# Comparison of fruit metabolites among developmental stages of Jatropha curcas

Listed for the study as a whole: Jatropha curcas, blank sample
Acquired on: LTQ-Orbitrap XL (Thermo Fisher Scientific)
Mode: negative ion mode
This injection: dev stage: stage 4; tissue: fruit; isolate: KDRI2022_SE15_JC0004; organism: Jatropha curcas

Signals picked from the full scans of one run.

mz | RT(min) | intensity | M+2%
1374.448 | 6.57 | 1.5e5 | -
491.125 | 6.57 | 1.3e5 | -
1262.424 | 6.57 | 1.1e5 | -
149.009 | 6.57 | 1.1e5 | -
1155.307 | 6.57 | 1.1e5 | -
502.177 | 6.57 | 1.0e5 | -
903.266 | 6.57 | 1.0e5 | -
500.197 | 6.57 | 9.7e4 | -
875.250 | 6.57 | 9.4e4 | -
813.190 | 6.59 | 7.2e5 | -
725.681 | 6.59 | 5.2e5 | -
781.202 | 6.59 | 4.3e5 | -
933.292 | 6.59 | 4.2e5 | -
591.177 | 6.59 | 3.8e5 | -
771.240 | 6.59 | 2.7e5 | -
554.623 | 6.59 | 2.1e5 | -
1056.340 | 6.59 | 1.7e5 | -
449.150 | 6.59 | 1.6e5 | -
505.140 | 6.59 | 1.5e5 | -
593.192 | 6.59 | 1.5e5 | -
359.083 | 6.59 | 1.4e5 | -
547.162 | 6.59 | 1.3e5 | -
681.208 | 6.59 | 1.2e5 | -
471.075 | 6.62 | 6.7e5 | -
313.114 | 6.62 | 5.8e5 | -
545.219 | 6.62 | 5.5e5 | -
655.229 | 6.62 | 4.3e5 | -
891.282 | 6.62 | 3.9e5 | -
429.124 | 6.62 | 3.7e5 | -
1495.404 | 6.62 | 2.6e5 | 28
518.118 | 6.62 | 2.6e5 | -
1110.252 | 6.62 | 2.4e5 | -
1153.290 | 6.62 | 2.0e5 | -
887.335 | 6.62 | 1.9e5 | -
203.104 | 6.62 | 1.9e5 | -
745.224 | 6.62 | 1.6e5 | -
1148.208 | 6.62 | 1.2e5 | -
857.181 | 6.62 | 1.1e5 | -
205.046 | 6.62 | 1.0e5 | -
112.987 | 6.62 | 9.9e4 | -
785.195 | 6.62 | 7.9e4 | -
176.002 | 6.62 | 7.5e4 | -
875.287 | 6.65 | 5.9e5 | -
174.041 | 6.65 | 3.9e5 | -
439.075 | 6.65 | 3.4e5 | -
474.145 | 6.65 | 3.3e5 | -
593.156 | 6.65 | 3.0e5 | -
119.035 | 6.65 | 2.4e5 | -
515.064 | 6.65 | 2.3e5 | -
662.223 | 6.65 | 2.0e5 | -
349.090 | 6.65 | 2.0e5 | -
516.156 | 6.65 | 2.0e5 | -
492.164 | 6.65 | 1.2e5 | -
816.261 | 6.65 | 1.2e5 | -
845.276 | 6.65 | 1.2e5 | -
463.166 | 6.65 | 1.1e5 | -
806.093 | 6.65 | 1.1e5 | -
519.155 | 6.65 | 9.8e4 | -
881.253 | 6.65 | 9.2e4 | -
935.272 | 6.65 | 8.6e4 | -
781.185 | 6.65 | 8.0e4 | -
411.025 | 6.65 | 7.3e4 | -
605.156 | 6.68 | 3.8e5 | -
789.250 | 6.68 | 3.8e5 | -
419.140 | 6.68 | 3.6e5 | -
493.176 | 6.68 | 2.5e5 | -
132.030 | 6.68 | 2.3e5 | -
695.224 | 6.68 | 2.1e5 | -
297.082 | 6.68 | 2.1e5 | -
503.160 | 6.68 | 1.7e5 | -
369.103 | 6.68 | 1.5e5 | -
540.164 | 6.68 | 1.4e5 | -
617.132 | 6.68 | 1.0e5 | -
431.140 | 6.68 | 9.4e4 | -
539.137 | 6.68 | 8.6e4 | -
527.135 | 6.68 | 8.4e4 | -
319.007 | 6.68 | 8.1e4 | -
559.054 | 6.68 | 7.5e4 | -
398.093 | 6.68 | 7.4e4 | -
1095.344 | 6.71 | 3.9e5 | -
285.082 | 6.71 | 2.7e5 | -
531.096 | 6.71 | 1.5e5 | -
336.093 | 6.71 | 1.4e5 | -
843.224 | 6.71 | 1.0e5 | -
144.030 | 6.74 | 6.1e5 | -
112.988 | 6.74 | 4.2e5 | -
584.182 | 6.74 | 3.5e5 | -
145.014 | 6.74 | 2.5e5 | -
670.218 | 6.74 | 2.0e5 | -
827.264 | 6.74 | 1.9e5 | -
866.276 | 6.74 | 1.5e5 | -
324.093 | 6.74 | 1.4e5 | -
910.266 | 6.74 | 1.3e5 | -
454.128 | 6.74 | 1.1e5 | -
623.192 | 6.74 | 9.3e4 | -
316.103 | 6.77 | 7.4e5 | -
568.150 | 6.77 | 7.1e5 | -
242.067 | 6.77 | 5.9e5 | -
890.276 | 6.77 | 3.4e5 | -
658.218 | 6.77 | 3.3e5 | -
328.103 | 6.77 | 3.1e5 | -
661.208 | 6.77 | 2.9e5 | -
211.082 | 6.77 | 2.6e5 | -
368.083 | 6.77 | 2.6e5 | -
705.198 | 6.77 | 2.3e5 | -
514.132 | 6.77 | 1.8e5 | -
496.166 | 6.77 | 1.5e5 | -
281.077 | 6.77 | 1.5e5 | -
165.077 | 6.77 | 1.3e5 | -
608.122 | 6.77 | 1.1e5 | -
842.246 | 6.77 | 1.0e5 | -
576.130 | 6.77 | 1.0e5 | -
698.124 | 6.77 | 9.3e4 | -
138.056 | 6.79 | 6.0e5 | -
360.093 | 6.79 | 4.6e5 | -
319.093 | 6.79 | 4.6e5 | -
485.149 | 6.79 | 4.6e5 | -
406.098 | 6.79 | 4.2e5 | -
111.009 | 6.79 | 3.7e5 | -
362.108 | 6.79 | 3.2e5 | -
356.009 | 6.79 | 3.1e5 | -
172.017 | 6.79 | 2.7e5 | -
310.056 | 6.79 | 2.7e5 | -
342.082 | 6.79 | 2.1e5 | -
358.006 | 6.79 | 2.1e5 | -
266.007 | 6.79 | 1.9e5 | -
363.083 | 6.79 | 1.4e5 | -
563.066 | 6.79 | 1.3e5 | -
122.025 | 6.79 | 1.2e5 | -
1075.317 | 6.79 | 1.2e5 | -
879.113 | 6.79 | 1.2e5 | -
398.120 | 6.79 | 1.2e5 | -
709.201 | 6.79 | 1.0e5 | -
234.017 | 6.79 | 1.0e5 | -
396.069 | 6.79 | 9.2e4 | -
187.036 | 6.79 | 8.9e4 | -
219.014 | 6.82 | 7.1e5 | -
443.014 | 6.82 | 7.1e5 | 63
259.022 | 6.82 | 6.7e5 | 28
112.988 | 6.82 | 4.3e5 | -
128.959 | 6.82 | 4.1e5 | -
286.093 | 6.82 | 3.7e5 | -
261.072 | 6.82 | 3.5e5 | -
264.967 | 6.82 | 2.6e5 | -
202.072 | 6.82 | 2.1e5 | -
723.218 | 6.82 | 1.9e5 | -
373.070 | 6.82 | 1.6e5 | -
425.004 | 6.82 | 1.4e5 | -
438.930 | 6.82 | 1.3e5 | -
628.208 | 6.82 | 1.2e5 | -
256.970 | 6.82 | 1.0e5 | -
234.007 | 6.82 | 9.3e4 | -
615.224 | 6.82 | 9.1e4 | -
427.001 | 6.82 | 7.4e4 | -
309.996 | 6.82 | 7.4e4 | -
207.059 | 6.85 | 3.7e5 | -
659.393 | 6.85 | 2.2e5 | -
266.964 | 6.85 | 1.9e5 | -
697.210 | 6.85 | 1.8e5 | -
568.070 | 6.85 | 1.7e5 | 63
426.124 | 6.85 | 1.1e5 | -
505.987 | 6.85 | 1.1e5 | -
353.012 | 6.85 | 1.1e5 | -
813.250 | 6.85 | 9.3e4 | -
529.168 | 6.85 | 9.1e4 | -
432.063 | 6.85 | 8.1e4 | -
160.956 | 6.88 | 7.0e5 | -
162.953 | 6.88 | 4.8e5 | -
394.107 | 6.88 | 3.2e5 | -
875.324 | 6.88 | 3.2e5 | 9
1145.684 | 6.88 | 1.8e5 | -
440.927 | 6.88 | 1.8e5 | -
438.096 | 6.88 | 1.7e5 | -
737.197 | 6.88 | 1.4e5 | -
578.138 | 6.88 | 1.2e5 | -
515.208 | 6.88 | 1.0e5 | -
216.939 | 6.88 | 9.6e4 | -
130.998 | 6.88 | 9.5e4 | -
309.022 | 6.88 | 9.4e4 | -
442.924 | 6.88 | 8.4e4 | -
304.112 | 6.88 | 8.0e4 | -
173.093 | 6.91 | 5.3e5 | -
767.207 | 6.91 | 3.7e5 | -
781.223 | 6.91 | 3.5e5 | -
442.016 | 6.91 | 3.2e5 | -
346.113 | 6.91 | 2.9e5 | -
293.027 | 6.91 | 2.9e5 | -
397.145 | 6.91 | 1.9e5 | -
1095.344 | 6.91 | 1.3e5 | -
1178.426 | 6.91 | 1.1e5 | -
299.061 | 6.94 | 6.6e5 | -
401.129 | 6.94 | 4.7e5 | -
251.077 | 6.94 | 4.6e5 | -
457.095 | 6.94 | 3.4e5 | -
337.017 | 6.94 | 3.1e5 | -
558.174 | 6.94 | 3.0e5 | -
449.121 | 6.94 | 1.9e5 | -
937.205 | 6.94 | 1.3e5 | -
1039.391 | 6.94 | 1.2e5 | -
307.043 | 6.94 | 1.2e5 | -
681.207 | 6.94 | 1.1e5 | -
221.066 | 6.94 | 7.7e4 | -
357.103 | 6.97 | 5.1e5 | -
427.084 | 6.97 | 4.7e5 | -
528.164 | 6.97 | 3.2e5 | -
162.041 | 6.97 | 2.0e5 | -
751.212 | 6.97 | 1.2e5 | -
327.056 | 6.97 | 1.0e5 | -
563.181 | 6.97 | 7.8e4 | -
713.233 | 6.97 | 7.4e4 | -
353.108 | 6.97 | 7.4e4 | -
367.064 | 7.00 | 6.7e5 | -
371.118 | 7.00 | 6.1e5 | -
181.071 | 7.00 | 5.3e5 | -
163.024 | 7.00 | 4.9e5 | -
307.007 | 7.00 | 3.1e5 | -
239.040 | 7.00 | 2.9e5 | -
103.004 | 7.00 | 2.3e5 | -
276.996 | 7.00 | 1.8e5 | -
1009.380 | 7.00 | 1.5e5 | -
263.017 | 7.00 | 1.5e5 | -
233.006 | 7.00 | 1.5e5 | -
277.032 | 7.00 | 1.3e5 | -
399.113 | 7.00 | 9.8e4 | -
505.176 | 7.00 | 9.3e4 | -
562.161 | 7.00 | 7.7e4 | -
793.450 | 7.00 | 7.4e4 | -
540.128 | 7.02 | 7.0e5 | -
653.213 | 7.02 | 5.9e5 | -
683.223 | 7.02 | 4.0e5 | -
461.150 | 7.02 | 3.9e5 | -
221.030 | 7.02 | 3.5e5 | -
383.082 | 7.02 | 3.4e5 | -
337.053 | 7.02 | 3.3e5 | -
249.061 | 7.02 | 2.5e5 | -
324.093 | 7.02 | 2.3e5 | -
498.154 | 7.02 | 2.0e5 | -
359.082 | 7.02 | 1.7e5 | -
389.093 | 7.02 | 1.7e5 | -
343.124 | 7.02 | 1.7e5 | -
189.004 | 7.02 | 1.4e5 | -
247.022 | 7.02 | 1.4e5 | -
373.134 | 7.02 | 1.2e5 | -
412.072 | 7.02 | 1.1e5 | -
503.160 | 7.02 | 1.1e5 | -
651.197 | 7.02 | 9.4e4 | -
369.014 | 7.02 | 9.1e4 | -
193.071 | 7.05 | 4.5e5 | -
549.165 | 7.05 | 4.1e5 | -
486.145 | 7.05 | 3.4e5 | -
295.066 | 7.05 | 3.0e5 | -
1031.291 | 7.05 | 3.0e5 | -
385.098 | 7.05 | 2.1e5 | -
283.066 | 7.05 | 2.0e5 | -
456.135 | 7.05 | 2.0e5 | -
603.176 | 7.05 | 1.8e5 | -
815.265 | 7.05 | 1.3e5 | -
487.093 | 7.05 | 1.3e5 | -
142.998 | 7.05 | 1.0e5 | -
289.067 | 7.05 | 9.3e4 | -
343.087 | 7.05 | 9.3e4 | -
563.145 | 7.05 | 9.2e4 | -
288.986 | 7.05 | 8.6e4 | -
1207.357 | 7.05 | 8.5e4 | -
605.192 | 7.08 | 7.4e5 | -
177.040 | 7.08 | 5.7e5 | -
457.049 | 7.08 | 5.7e5 | -
637.182 | 7.08 | 5.6e5 | -
965.259 | 7.08 | 4.6e5 | -
723.218 | 7.08 | 4.0e5 | -
327.093 | 7.08 | 3.9e5 | -
588.073 | 7.08 | 3.5e5 | -
913.265 | 7.08 | 3.1e5 | -
429.088 | 7.08 | 2.8e5 | -
190.035 | 7.08 | 2.7e5 | -
313.077 | 7.08 | 2.3e5 | -
487.129 | 7.08 | 1.9e5 | -
321.082 | 7.08 | 1.7e5 | -
459.135 | 7.08 | 1.3e5 | -
339.056 | 7.08 | 1.3e5 | -
645.127 | 7.08 | 1.3e5 | -
561.166 | 7.08 | 1.2e5 | -
799.235 | 7.08 | 1.1e5 | -
855.260 | 7.08 | 1.0e5 | -
679.193 | 7.08 | 8.1e4 | -
796.121 | 7.11 | 6.1e5 | -
835.197 | 7.11 | 5.2e5 | -
261.072 | 7.11 | 4.2e5 | -
619.171 | 7.11 | 3.7e5 | -
665.176 | 7.11 | 3.3e5 | -
133.008 | 7.11 | 3.1e5 | -
321.057 | 7.11 | 2.9e5 | -
133.022 | 7.11 | 2.8e5 | -
370.098 | 7.11 | 2.4e5 | -
431.140 | 7.11 | 2.0e5 | -
133.005 | 7.11 | 2.0e5 | -
232.046 | 7.11 | 1.9e5 | -
187.036 | 7.11 | 1.5e5 | -
854.127 | 7.11 | 1.4e5 | -
529.104 | 7.11 | 1.3e5 | -
517.140 | 7.11 | 1.3e5 | -
559.150 | 7.11 | 1.2e5 | -
133.027 | 7.11 | 1.2e5 | -
132.995 | 7.11 | 1.2e5 | -
132.990 | 7.11 | 1.1e5 | -
117.008 | 7.11 | 1.1e5 | -
146.046 | 7.11 | 9.7e4 | -
133.035 | 7.11 | 9.2e4 | -
133.031 | 7.11 | 8.6e4 | -
869.239 | 7.11 | 8.5e4 | -
695.187 | 7.11 | 7.8e4 | -
116.007 | 7.13 | 4.0e5 | -
941.260 | 7.13 | 3.6e5 | -
927.245 | 7.13 | 2.5e5 | -
809.218 | 7.13 | 2.2e5 | -
117.019 | 7.13 | 1.9e5 | -
929.262 | 7.13 | 1.7e5 | -
573.075 | 7.13 | 1.5e5 | -
353.072 | 7.13 | 1.4e5 | -
274.025 | 7.13 | 7.5e4 | -
133.011 | 7.16 | 5.9e5 | -
515.124 | 7.16 | 2.8e5 | -
611.143 | 7.16 | 2.7e5 | -
133.021 | 7.16 | 2.6e5 | -
154.998 | 7.16 | 2.4e5 | -
133.023 | 7.16 | 2.1e5 | -
133.024 | 7.16 | 1.4e5 | -
115.006 | 7.16 | 1.3e5 | -
132.999 | 7.16 | 1.2e5 | -
133.029 | 7.16 | 1.2e5 | -
133.000 | 7.16 | 1.1e5 | -
133.032 | 7.16 | 9.9e4 | -
115.001 | 7.16 | 7.4e4 | -
362.996 | 7.19 | 3.5e5 | -
202.035 | 7.19 | 3.3e5 | -
133.006 | 7.19 | 2.3e5 | -
275.021 | 7.19 | 2.1e5 | -
133.003 | 7.19 | 1.7e5 | -
133.026 | 7.19 | 1.1e5 | -
133.001 | 7.19 | 1.1e5 | -
259.057 | 7.19 | 9.9e4 | -
793.224 | 7.19 | 9.7e4 | -
114.999 | 7.19 | 9.1e4 | -
635.166 | 7.19 | 8.8e4 | -
132.994 | 7.19 | 8.0e4 | -
132.997 | 7.19 | 7.9e4 | -
464.140 | 7.24 | 2.5e5 | -
395.093 | 7.24 | 1.6e5 | -
319.946 | 7.24 | 1.0e5 | -
133.025 | 7.27 | 1.2e5 | -
133.002 | 7.27 | 1.2e5 | -
1007.270 | 7.27 | 1.1e5 | -
132.998 | 7.27 | 8.6e4 | -
230.991 | 7.29 | 2.4e5 | -
519.117 | 7.29 | 2.0e5 | -
193.035 | 7.29 | 1.9e5 | -
273.072 | 7.29 | 8.2e4 | -
323.081 | 7.32 | 8.3e4 | -
610.987 | 7.35 | 8.9e4 | -
241.046 | 7.35 | 7.7e4 | -
199.074 | 7.35 | 7.5e4 | -
114.998 | 7.38 | 9.7e4 | -
322.077 | 7.40 | 6.4e5 | -
360.033 | 7.40 | 2.3e5 | -
218.066 | 7.40 | 1.6e5 | -
135.029 | 7.40 | 8.9e4 | -
279.035 | 7.40 | 8.0e4 | -
101.024 | 7.43 | 4.7e5 | -
384.092 | 7.43 | 3.2e5 | -
556.069 | 7.43 | 1.2e5 | -
647.106 | 7.43 | 9.0e4 | -
478.966 | 7.43 | 8.3e4 | -
505.987 | 7.46 | 1.2e5 | -
103.004 | 7.49 | 4.7e5 | -
344.986 | 7.49 | 2.3e5 | -
307.030 | 7.49 | 1.5e5 | -
316.991 | 7.49 | 1.2e5 | -
426.021 | 7.51 | 2.0e5 | -
387.113 | 7.54 | 1.9e5 | -
158.046 | 7.54 | 1.6e5 | -
237.025 | 7.54 | 8.8e4 | -
260.965 | 7.57 | 3.0e5 | -
165.040 | 7.57 | 1.2e5 | -
432.941 | 7.57 | 9.3e4 | -
919.312 | 7.57 | 8.1e4 | -
113.024 | 7.60 | 1.8e5 | -
965.345 | 7.60 | 1.2e5 | -
648.944 | 7.60 | 1.0e5 | -
476.967 | 7.63 | 5.8e5 | -
482.122 | 7.63 | 8.4e4 | -
306.989 | 7.66 | 3.0e5 | -
246.967 | 7.66 | 1.2e5 | -
747.408 | 7.68 | 6.4e5 | 11
268.937 | 7.68 | 1.1e5 | -
305.994 | 7.71 | 3.9e5 | -
230.981 | 7.71 | 1.4e5 | -
290.993 | 7.74 | 2.4e5 | -
577.354 | 7.74 | 8.2e4 | -
1135.316 | 7.74 | 8.0e4 | -
289.017 | 7.77 | 4.8e5 | -
